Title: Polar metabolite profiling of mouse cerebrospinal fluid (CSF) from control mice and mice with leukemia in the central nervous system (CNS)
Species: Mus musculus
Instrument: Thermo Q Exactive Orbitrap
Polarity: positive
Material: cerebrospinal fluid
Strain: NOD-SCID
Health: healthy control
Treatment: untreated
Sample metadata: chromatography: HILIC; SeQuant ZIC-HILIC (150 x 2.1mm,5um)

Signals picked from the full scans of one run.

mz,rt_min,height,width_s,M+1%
74.096,10.59,3.3e7,6,-
230.065,10.64,6.6e7,17,9
204.050,10.64,5.7e6,13,8
184.108,10.64,4.9e6,59,-
74.096,10.67,4.1e7,11,-
233.149,10.67,3.7e6,11,9
314.107,10.75,1.0e7,16,11
74.096,10.77,3.6e7,6,-
347.071,10.85,3.0e6,21,13
233.113,10.88,3.8e6,13,10
74.096,10.93,3.5e7,6,-
363.102,10.98,5.2e6,13,9
318.092,10.98,3.5e6,14,15
203.150,11.04,3.8e6,19,8
330.102,11.09,5.2e6,14,10
308.097,11.14,3.3e6,19,11
210.060,11.17,1.5e7,13,7
314.107,11.17,8.4e6,14,11
365.081,11.17,7.7e6,24,15
275.039,11.17,5.8e6,21,11
340.086,11.17,2.8e6,25,12
180.086,11.20,2.4e7,69,6
162.076,11.20,2.2e7,72,6
132.076,11.22,4.1e6,6,-
165.087,11.22,3.3e6,6,-
191.066,11.22,2.9e6,16,-
342.138,11.22,2.7e6,6,-
203.102,11.22,2.7e6,6,-
74.096,11.28,3.2e7,6,-
291.129,11.28,4.0e6,13,10
368.118,11.28,2.9e6,35,18
251.087,11.38,4.9e6,19,9
165.087,11.46,2.6e7,6,-
147.076,11.46,1.9e7,6,-
231.097,11.46,1.9e7,6,-
245.112,11.46,1.6e7,6,-
342.138,11.46,1.5e7,14,-
130.050,11.46,1.5e7,6,-
132.076,11.46,1.3e7,6,-
203.102,11.46,1.3e7,6,-
